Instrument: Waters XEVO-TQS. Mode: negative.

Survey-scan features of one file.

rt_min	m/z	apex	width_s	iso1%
7.69	172.852	3.8e6	42	-
7.69	135.015	1.8e6	32	-
7.73	120.610	2.1e6	53	-
7.73	58.442	2.1e6	29	-
7.77	155.182	1.9e6	34	-
7.82	225.157	2.8e6	45	-
7.82	264.913	2.3e6	32	-
7.82	224.965	2.0e6	50	-
7.82	225.221	1.9e6	50	-
7.86	425.784	2.7e6	16	-
7.86	425.528	2.7e6	8	-
7.86	425.912	2.5e6	13	-
7.86	425.592	2.0e6	34	-
7.91	224.709	3.1e6	16	-
7.91	225.093	2.7e6	29	-
7.91	426.105	2.4e6	32	-
7.91	224.837	2.3e6	26	-
7.91	425.656	2.1e6	18	-
7.95	201.086	2.9e6	26	-
7.95	216.450	2.2e6	29	-
7.95	200.958	2.1e6	29	-
7.95	224.645	2.0e6	24	-
7.95	197.180	2.0e6	21	-
7.95	172.404	1.9e6	90	-
7.99	425.720	1.8e6	40	-
7.99	234.952	1.7e6	32	-
8.04	224.773	2.7e6	47	-
8.04	210.817	1.8e6	18	-
8.08	194.363	2.5e6	103	-
8.08	225.029	2.2e6	29	-
8.08	232.647	2.2e6	21	-
8.13	116.448	2.4e6	42	-
8.13	136.744	2.2e6	40	-
8.13	224.901	2.0e6	40	-
8.21	264.785	3.2e6	24	-
8.21	425.977	2.2e6	40	-
8.21	134.759	1.9e6	37	-
8.21	211.009	1.8e6	29	-
8.26	505.736	8.4e6	13	-
8.26	505.800	8.1e6	24	-
8.26	505.928	7.3e6	21	-
8.26	505.544	7.2e6	21	-
8.26	505.992	7.0e6	18	-
8.26	505.864	6.9e6	21	-
8.26	506.056	6.9e6	21	-
8.26	505.672	6.6e6	24	-
8.26	506.184	6.4e6	16	-
8.26	505.352	5.8e6	21	-
8.26	505.416	5.7e6	13	-
8.26	506.120	5.6e6	18	-
8.26	506.312	3.5e6	16	-
8.26	506.248	3.5e6	29	-
8.26	505.288	3.4e6	18	-
8.26	179.959	2.0e6	26	-
8.26	114.528	2.0e6	84	-
8.26	196.604	1.9e6	53	-
8.26	425.400	1.7e6	29	-
8.26	506.568	1.7e6	11	-
8.26	286.807	1.7e6	61	-
8.30	506.440	4.7e6	11	-
8.30	505.224	3.4e6	16	-
8.30	154.798	2.9e6	18	-
8.30	154.734	2.4e6	26	-
8.30	425.464	2.3e6	32	-
8.30	155.118	2.1e6	21	-
8.34	265.041	3.8e6	16	-
8.34	197.116	2.6e6	13	-
8.34	154.990	2.6e6	45	-
8.34	426.041	2.5e6	34	-
8.34	264.721	2.1e6	24	-
8.34	208.640	2.0e6	26	-
8.34	196.732	1.7e6	71	-
8.39	172.596	3.8e6	26	-
8.39	173.172	3.5e6	55	-
8.39	173.044	3.5e6	66	-
8.39	264.849	2.1e6	58	-
8.39	208.512	1.9e6	29	-
8.39	190.714	1.9e6	24	-
8.43	208.768	2.9e6	32	-
8.43	196.796	2.4e6	40	-
8.43	154.542	2.1e6	45	-
8.43	292.697	2.1e6	42	-
8.43	127.845	1.9e6	90	-
8.43	134.695	1.8e6	84	-
8.48	195.068	4.2e6	40	-
8.48	232.775	4.0e6	11	-
8.48	190.778	2.3e6	61	-
8.48	120.994	2.1e6	58	-
8.48	137.064	2.0e6	58	-
8.52	191.034	2.6e6	24	-
8.52	191.226	2.3e6	32	-
8.52	210.881	1.8e6	11	-
8.56	117.089	3.1e6	50	-
8.56	195.260	2.2e6	79	-
8.56	232.839	2.1e6	55	-
8.56	196.668	2.1e6	45	-
8.61	116.704	2.5e6	61	-
8.65	95.192	6.9e6	87	-
8.65	172.532	3.5e6	55	-
8.65	208.896	2.9e6	61	-
